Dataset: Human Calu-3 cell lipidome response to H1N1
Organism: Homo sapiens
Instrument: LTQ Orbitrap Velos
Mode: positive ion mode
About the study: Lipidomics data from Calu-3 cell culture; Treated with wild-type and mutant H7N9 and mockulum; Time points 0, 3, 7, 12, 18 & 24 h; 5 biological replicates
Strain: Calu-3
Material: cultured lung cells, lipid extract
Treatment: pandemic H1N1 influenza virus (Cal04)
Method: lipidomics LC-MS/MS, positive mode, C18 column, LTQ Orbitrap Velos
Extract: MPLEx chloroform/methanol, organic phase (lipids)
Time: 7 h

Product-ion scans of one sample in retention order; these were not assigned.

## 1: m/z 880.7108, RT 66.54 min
m/z 184.0887 <999> / 185.0458 <150> / 606.7357 <90> / 697.7201 <153> / 739.5348 <113> / 776.8663 <64> / 820.8513 <61> / 821.7534 <646> / 862.1152 <73> / 864.4709 <76>

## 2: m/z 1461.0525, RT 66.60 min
m/z 639.7437 <295> / 854.6069 <605> / 859.6028 <380> / 885.7223 <378> / 1024.9335 <397> / 1291.9099 <291> / 1326.2021 <323> / 1375.8275 <671> / 1405.5469 <286> / 1442.8105 <999>

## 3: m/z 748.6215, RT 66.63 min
m/z 184.0293 <999> / 185.0698 <95> / 667.3409 <39> / 731.6810 <66>

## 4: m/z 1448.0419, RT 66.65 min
m/z 601.5885 <566> / 847.5605 <686> / 848.5632 <785> / 849.6235 <618> / 855.9642 <483> / 873.5594 <597> / 874.5321 <761> / 875.5536 <983> / 876.5952 <999> / 1389.1770 <603>

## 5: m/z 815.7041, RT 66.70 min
m/z 184.0352 <999> / 185.1197 <50> / 392.3964 <51> / 393.4799 <51> / 476.4625 <40> / 477.5718 <42> / 717.5706 <50> / 756.6660 <99> / 797.8478 <423> / 798.6431 <33>

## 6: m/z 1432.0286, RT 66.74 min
m/z 851.6476 <277> / 852.5620 <479> / 853.5803 <575> / 854.6594 <245> / 855.6210 <306> / 1372.0963 <290> / 1373.5131 <200> / 1409.6077 <166> / 1412.8386 <304> / 1414.3010 <999>

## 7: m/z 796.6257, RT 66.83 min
m/z 184.0287 <41> / 530.4360 <32> / 634.7991 <31> / 714.7559 <33> / 737.6393 <999> / 778.8845 <83>

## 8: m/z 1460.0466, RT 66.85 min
m/z 839.6327 <435> / 857.6160 <999> / 859.4862 <390> / 862.7600 <392> / 871.7063 <417> / 881.6602 <834> / 897.8060 <600> / 1386.3999 <713> / 1399.3463 <593> / 1442.4886 <825>

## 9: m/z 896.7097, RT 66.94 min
m/z 464.3789 <362> / 492.3435 <423> / 711.5569 <374> / 809.8390 <360> / 811.7998 <322> / 836.6394 <678> / 837.7268 <492> / 838.5212 <323> / 878.0690 <603> / 878.7910 <999>

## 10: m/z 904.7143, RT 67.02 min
m/z 184.0063 <999> / 492.3494 <97> / 592.5437 <73> / 648.7018 <56> / 721.6840 <120> / 763.7954 <108> / 844.8872 <212> / 845.7206 <404> / 861.6658 <82> / 886.7213 <164>

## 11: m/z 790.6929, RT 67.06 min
m/z 95.0855 <64> / 109.1009 <32> / 184.0729 <999> / 185.0766 <70> / 186.0773 <32> / 491.4083 <141> / 493.4252 <179> / 519.4415 <38> / 601.5175 <143>

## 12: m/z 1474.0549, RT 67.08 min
m/z 855.6371 <375> / 871.4579 <369> / 873.4822 <731> / 874.6299 <951> / 875.6296 <999> / 876.6620 <420> / 881.5188 <437> / 897.4186 <321> / 899.5614 <532> / 900.4905 <392>
